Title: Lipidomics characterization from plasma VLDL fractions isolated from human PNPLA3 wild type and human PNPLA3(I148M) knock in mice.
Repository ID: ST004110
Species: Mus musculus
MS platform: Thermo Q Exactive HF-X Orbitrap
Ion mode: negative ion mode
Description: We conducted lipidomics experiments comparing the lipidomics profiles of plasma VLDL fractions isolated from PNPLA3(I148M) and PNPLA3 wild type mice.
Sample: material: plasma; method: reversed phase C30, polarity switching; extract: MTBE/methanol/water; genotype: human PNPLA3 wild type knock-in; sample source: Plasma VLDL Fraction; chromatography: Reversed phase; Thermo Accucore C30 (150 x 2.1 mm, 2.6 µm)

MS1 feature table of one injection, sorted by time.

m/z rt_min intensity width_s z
325.185 0.11 8.4e4 7 -
275.100 0.12 9.0e4 10 -
536.865 0.15 9.2e4 11 -
225.062 0.18 1.5e5 13 -
249.120 0.18 1.2e5 13 -
297.154 0.20 1.8e5 18 -
642.809 0.20 8.6e4 10 -
266.152 0.23 1.1e5 12 -
262.990 0.23 8.0e4 8 -
472.937 0.27 8.2e4 54 -
312.043 0.31 1.2e5 47 -
306.106 0.31 1.1e5 47 -
378.919 0.34 8.9e4 15 -
212.979 0.34 8.3e4 9 -
550.881 0.35 9.1e4 19 -
384.936 0.35 8.2e4 37 -
225.053 0.40 1.5e5 11 -
249.121 0.41 9.7e4 6 -
1682.950 0.43 1.1e5 22 -
250.161 0.44 1.0e5 14 -
343.088 0.44 1.0e5 30 -
225.050 0.46 1.4e5 8 -
284.943 0.47 8.6e4 13 -
1405.950 0.49 2.6e5 4 -
358.900 0.49 1.9e5 37 -
1205.965 0.49 1.6e5 6 -
1505.946 0.49 1.5e5 4 -
356.901 0.50 3.2e5 41 -
309.175 0.50 2.5e5 13 -
334.027 0.50 8.5e4 7 -
312.911 0.52 1.8e5 21 -
560.877 0.52 1.5e5 32 -
265.072 0.52 9.9e4 9 -
466.945 0.52 8.3e4 13 -
248.830 0.53 1.3e5 41 -
312.920 0.53 1.2e5 18 -
250.981 0.53 8.9e4 6 -
225.047 0.55 1.5e5 4 -
249.119 0.56 1.1e5 21 -
285.000 0.56 8.6e4 11 -
224.803 0.58 1.2e5 37 -
540.859 0.58 9.3e4 21 -
1535.965 0.58 8.6e4 14 -
369.879 0.59 9.7e4 36 -
353.201 0.65 1.6e5 13 -
339.905 0.65 1.1e5 38 -
248.933 0.67 1.4e5 16 -
288.140 0.67 9.5e4 16 -
249.214 0.68 9.7e4 8 -
304.915 0.71 8.2e4 8 -
618.869 0.73 1.4e5 45 -
1305.956 0.73 8.7e4 8 -
250.160 0.74 1.0e5 22 -
225.039 0.76 1.4e5 13 -
654.827 0.79 9.6e4 43 -
281.084 0.79 9.4e4 13 -
397.227 0.79 9.1e4 12 -
248.928 0.79 8.9e4 19 -
656.824 0.79 8.8e4 27 -
229.008 0.80 9.1e4 46 -
249.010 0.83 1.8e5 5 -
261.120 0.85 9.0e4 8 -
1205.963 0.86 1.3e5 12 -
212.979 0.86 1.1e5 28 -
284.943 0.95 1.0e5 48 -
225.034 0.98 1.8e5 13 -
409.109 0.98 1.1e5 6 -
231.917 0.99 2.3e5 4 -
271.832 0.99 2.3e5 4 -
248.730 0.99 2.2e5 8 -
335.835 0.99 2.1e5 4 -
333.839 0.99 2.1e5 4 -
241.758 0.99 1.9e5 4 -
269.844 0.99 1.9e5 4 -
262.990 0.99 1.1e5 38 -
230.956 0.99 1.1e5 42 -
458.895 0.99 9.3e4 45 -
225.846 1.01 3.1e5 4 -
212.849 1.01 2.8e5 5 -
316.949 1.01 2.2e5 10 -
349.945 1.01 2.2e5 5 -
202.929 1.01 1.3e5 9 -
213.873 1.01 1.2e5 8 -
306.920 1.01 1.2e5 12 -
296.890 1.01 1.1e5 9 -
500.907 1.01 9.8e4 42 -
222.878 1.02 2.5e5 8 -
225.897 1.02 2.3e5 5 -
259.936 1.02 2.2e5 15 -
219.878 1.02 2.0e5 6 -
1655.930 1.02 1.7e5 11 -
208.849 1.02 1.4e5 5 -
225.028 1.02 1.4e5 8 -
224.880 1.02 1.1e5 4 -
249.117 1.02 1.1e5 30 -
316.961 1.04 2.4e5 9 -
508.889 1.04 1.9e5 16 -
1455.942 1.04 1.8e5 12 -
460.911 1.04 1.7e5 11 -
1557.935 1.04 1.2e5 8 -
226.966 1.04 1.1e5 9 -
498.866 1.04 9.0e4 12 -
1555.935 1.05 2.2e5 11 -
496.869 1.05 1.7e5 13 -
288.140 1.05 1.6e5 13 -
1355.951 1.05 1.3e5 5 -
544.846 1.05 1.3e5 17 -
512.882 1.05 8.9e4 12 -
532.827 1.05 8.6e4 11 -
510.884 1.07 1.9e5 12 -
542.850 1.07 1.6e5 13 -
458.914 1.07 1.2e5 16 -
216.880 1.07 1.1e5 12 -
576.811 1.07 8.2e4 12 -
492.875 1.08 1.8e5 16 -
284.114 1.08 1.2e5 8 -
239.067 1.08 8.8e4 14 -
244.908 1.10 2.8e5 12 -
246.906 1.10 2.7e5 11 -
494.872 1.10 2.4e5 11 -
241.145 1.10 2.3e5 11 -
530.830 1.10 1.4e5 12 -
298.944 1.10 1.2e5 16 -
492.857 1.10 9.9e4 23 -
239.093 1.11 2.3e5 9 -
540.855 1.11 1.3e5 16 -
652.832 1.11 9.4e4 8 -
246.093 1.11 8.6e4 30 -
534.932 1.11 8.0e4 21 -
528.833 1.13 1.9e5 16 -
384.936 1.13 1.1e5 15 -
546.844 1.13 1.1e5 11 -
211.097 1.14 2.7e5 11 -
520.913 1.14 2.0e5 19 -
227.071 1.14 1.4e5 9 -
228.160 1.14 1.1e5 7 -
208.073 1.14 9.3e4 46 -
456.899 1.14 9.2e4 20 -
1505.946 1.16 8.4e4 7 -
1405.950 1.17 1.2e5 18 -
245.989 1.17 8.1e4 12 -
275.825 1.19 2.6e5 14 -
281.084 1.19 1.2e5 27 -
248.830 1.19 1.2e5 19 -
305.119 1.19 1.1e5 10 -
285.036 1.19 8.0e4 33 -
447.135 1.20 2.8e5 11 1
794.953 1.20 1.3e5 21 -
217.048 1.20 1.0e5 5 -
266.152 1.22 1.4e5 52 -
265.072 1.22 9.7e4 51 -
209.154 1.25 1.0e5 16 -
409.109 1.25 9.3e4 9 -
213.056 1.26 1.6e5 8 -
258.135 1.26 1.1e5 5 -
229.051 1.26 9.6e4 17 -
221.082 1.26 9.5e4 13 -
334.027 1.26 9.1e4 47 -
343.087 1.26 8.3e4 11 -
253.145 1.28 1.5e5 11 -
249.120 1.28 1.1e5 23 -
844.949 1.28 8.1e4 13 -
201.113 1.29 2.2e5 12 -
295.065 1.29 1.1e5 15 -
248.945 1.32 3.0e5 10 -
295.156 1.32 1.2e5 11 -
448.043 1.32 9.4e4 16 -
222.000 1.34 8.1e4 20 -
248.932 1.35 1.4e5 10 -
1833.939 1.35 1.0e5 23 -
309.172 1.39 3.0e5 9 1
249.214 1.39 1.1e5 30 -
262.990 1.39 8.2e4 21 -
333.078 1.41 1.2e5 11 -
236.106 1.42 2.0e5 9 -
221.154 1.42 1.6e5 9 -
255.823 1.46 2.1e5 5 -
225.017 1.46 1.5e5 9 -
343.996 1.46 1.4e5 29 -
210.884 1.46 1.4e5 5 -
265.852 1.46 1.3e5 4 -
222.878 1.46 1.3e5 8 -
212.882 1.46 8.8e4 9 -
312.919 1.46 8.4e4 17 -
246.853 1.46 8.1e4 16 -
350.868 1.47 2.1e5 12 -
312.911 1.47 1.3e5 88 -
317.083 1.47 1.1e5 5 -
560.877 1.47 9.7e4 32 -
235.170 1.47 9.5e4 7 -
242.083 1.49 1.0e5 6 -
249.119 1.49 9.4e4 5 -
409.109 1.50 2.7e5 9 -
552.943 1.50 8.3e4 26 -
523.102 1.52 2.0e5 9 -
222.000 1.52 8.3e4 9 -
456.898 1.52 8.1e4 13 -
225.012 1.53 1.4e5 19 -
282.099 1.55 1.6e5 8 -
1405.948 1.55 9.2e4 9 -
229.051 1.55 8.5e4 17 -
378.919 1.57 1.3e5 31 -
239.067 1.57 9.4e4 34 -
1433.963 1.59 1.7e5 78 -
293.140 1.59 1.2e5 9 -
249.010 1.60 1.9e5 24 -
334.027 1.62 9.6e4 12 -
248.829 1.63 1.1e5 17 -
238.008 1.65 1.9e5 187 -
249.014 1.68 1.6e5 17 -
304.914 1.68 8.8e4 9 -
289.088 1.69 1.0e5 9 -
212.979 1.75 1.1e5 78 -
1333.967 1.75 9.5e4 9 -
306.106 1.77 9.0e4 32 -
610.843 1.81 8.7e4 44 -
233.155 1.83 1.2e5 43 -
1305.952 1.83 9.3e4 12 -
844.948 1.84 1.0e5 29 -
225.007 1.86 1.4e5 12 -
212.965 1.89 1.1e5 54 -
248.939 1.94 3.1e5 6 -
245.989 1.94 8.2e4 24 -
334.027 1.96 1.3e5 16 -
256.956 1.96 1.3e5 159 -
249.117 1.97 1.0e5 7 -
540.924 1.99 8.1e4 23 -
249.010 2.00 1.6e5 9 -
230.956 2.00 9.1e4 41 -
794.951 2.05 1.2e5 43 -
1405.947 2.05 9.3e4 22 -
225.003 2.06 1.1e5 13 -
281.084 2.06 1.0e5 45 -
377.006 2.06 8.9e4 17 -
248.830 2.08 1.2e5 16 -
283.192 2.09 1.3e5 13 -
1667.958 2.11 1.2e5 131 -
283.021 2.11 9.0e4 25 -
261.120 2.11 8.8e4 33 -
224.998 2.20 1.6e5 19 -
249.118 2.20 1.1e5 47 -
247.795 2.20 9.6e4 42 -
250.160 2.20 9.4e4 33 -
350.867 2.20 8.3e4 8 -
229.051 2.27 8.3e4 18 -
241.914 2.28 9.0e4 18 -
222.878 2.30 1.6e5 5 -
250.981 2.30 1.2e5 9 -
248.831 2.30 1.0e5 7 -
362.876 2.30 9.8e4 7 -
220.878 2.30 9.5e4 7 -
337.906 2.31 1.6e5 60 -
219.878 2.31 1.0e5 7 -
560.877 2.31 9.0e4 6 -
224.993 2.33 1.3e5 16 -
316.949 2.36 9.8e4 20 -
246.093 2.36 8.3e4 8 -
384.936 2.39 9.4e4 42 -
265.072 2.43 9.0e4 23 -
248.827 2.45 1.1e5 7 -
248.938 2.46 2.0e5 10 -
1734.945 2.46 1.4e5 92 -
249.014 2.49 8.4e4 8 -
262.990 2.52 8.8e4 49 -
377.006 2.52 8.8e4 24 -
248.828 2.54 1.1e5 27 -
1505.941 2.54 9.1e4 12 -
229.008 2.55 9.5e4 93 -
283.021 2.55 8.7e4 8 -
472.936 2.57 1.1e5 50 -
590.898 2.57 8.3e4 12 -
485.140 2.60 1.1e5 10 -
297.986 2.60 8.5e4 15 -
560.877 2.63 1.1e5 17 -
246.093 2.67 8.1e4 12 -
257.909 2.68 2.2e5 292 -
249.214 2.68 1.1e5 27 -
224.989 2.71 1.3e5 15 -
285.036 2.71 8.9e4 11 -
230.956 2.71 8.8e4 21 -
540.924 2.74 9.9e4 20 -
582.909 2.74 8.6e4 31 -
208.073 2.74 8.5e4 112 -
248.945 2.79 3.2e5 9 -
248.937 2.79 1.5e5 9 -
212.979 2.83 9.0e4 38 -
224.985 2.91 1.2e5 20 -
249.214 2.91 1.1e5 30 -
1534.958 2.91 9.1e4 73 -
248.831 2.92 1.2e5 18 -
248.730 2.94 1.6e5 20 -
242.177 2.95 8.2e4 44 -
249.120 2.98 9.6e4 12 -
297.153 3.01 8.0e4 4 -
247.795 3.07 1.1e5 34 -
250.160 3.07 1.0e5 34 -
249.009 3.13 2.3e5 20 -
340.204 3.13 8.4e4 9 -
248.950 3.14 2.6e5 12 -
249.118 3.17 1.1e5 30 -
224.978 3.19 1.3e5 29 -
339.201 3.20 3.2e5 27 -
222.878 3.23 3.0e5 4 -
335.052 3.23 1.0e5 12 -
844.949 3.25 8.9e4 69 -
236.930 3.29 2.3e5 8 -
485.339 3.36 2.1e5 8 1
794.952 3.41 1.1e5 21 -
641.379 3.47 1.3e5 9 -
224.974 3.47 1.3e5 23 -
838.949 3.48 1.0e5 22 -
249.214 3.48 9.4e4 11 -
1567.965 3.48 9.2e4 32 -
321.211 3.51 1.2e5 43 -
213.919 3.54 2.2e5 213 -
403.094 3.59 8.2e4 17 -
312.911 3.63 1.2e5 113 -
1534.959 3.63 1.0e5 7 -
484.333 3.65 1.3e5 9 -
224.970 3.73 1.2e5 19 -
351.274 3.73 8.3e4 9 -
728.438 3.76 2.3e5 12 1
248.945 3.78 3.0e5 16 -
250.981 3.78 9.5e4 42 -
249.010 3.84 1.9e5 6 -
248.937 3.85 1.3e5 9 -
321.211 3.85 1.2e5 32 -
247.795 3.90 1.0e5 66 -
248.827 3.91 1.0e5 4 -
590.898 3.91 9.2e4 59 -
262.990 3.93 1.0e5 82 -
222.878 3.93 8.4e4 7 -
224.965 3.97 1.3e5 14 -
490.859 3.97 9.5e4 59 -
259.020 3.97 8.0e4 8 -
680.416 4.00 2.9e5 16 -
245.989 4.00 9.0e4 13 -
1667.957 4.00 8.5e4 26 -
248.928 4.06 9.5e4 16 -
681.419 4.07 1.0e5 20 -
248.937 4.13 1.7e5 20 -
701.585 4.13 8.1e4 9 -
250.160 4.15 1.3e5 74 -
246.093 4.15 1.0e5 197 -
249.010 4.25 1.3e5 7 -
492.856 4.27 9.7e4 78 -
335.052 4.31 1.2e5 29 -
236.930 4.31 1.2e5 8 -
229.008 4.34 8.5e4 28 -
229.038 4.34 8.1e4 17 -
224.960 4.35 1.2e5 20 -
248.827 4.35 1.1e5 8 -
644.805 4.35 8.9e4 11 -
522.910 4.35 8.5e4 67 -
284.943 4.37 9.6e4 118 -
249.119 4.37 9.4e4 12 -
297.985 4.40 9.3e4 26 -
508.869 4.40 8.0e4 10 -
249.118 4.41 1.2e5 38 -
210.916 4.41 1.1e5 13 -
446.906 4.43 9.8e4 23 -
282.943 4.44 8.5e4 6 -
470.913 4.46 8.3e4 29 -
224.957 4.47 1.5e5 29 -
327.127 4.52 8.4e4 8 -
548.883 4.56 9.0e4 7 -
460.892 4.58 8.6e4 80 -
494.853 4.59 8.2e4 56 -
1433.962 4.62 8.3e4 20 -
556.871 4.64 9.5e4 68 -
508.869 4.67 9.8e4 8 -
248.937 4.68 2.1e5 9 -
249.214 4.68 1.1e5 31 -
247.795 4.69 8.2e4 16 -
212.979 4.71 9.0e4 106 -
259.936 4.72 9.4e4 18 -
297.986 4.72 8.2e4 9 -
326.270 4.75 2.2e5 10 -
548.883 4.83 8.9e4 34 -
249.214 4.84 1.0e5 20 -
490.859 4.92 1.0e5 71 -
229.008 4.95 8.1e4 81 -
224.953 4.96 1.4e5 28 -
242.177 4.96 8.4e4 12 -
1667.959 4.96 8.3e4 27 -
542.853 4.98 1.1e5 89 -
248.928 4.98 8.4e4 6 -
224.948 5.02 1.1e5 11 -
554.939 5.02 1.0e5 67 -
245.989 5.02 9.1e4 21 -
335.052 5.03 8.1e4 13 -
331.973 5.05 9.1e4 34 -
743.596 5.08 8.2e4 35 -
650.842 5.09 9.1e4 7 -
621.868 5.09 8.3e4 48 -
248.831 5.11 1.0e5 19 -
297.985 5.11 8.9e4 15 -
248.827 5.12 1.1e5 35 -
226.966 5.12 8.9e4 70 -
644.805 5.17 9.3e4 6 -
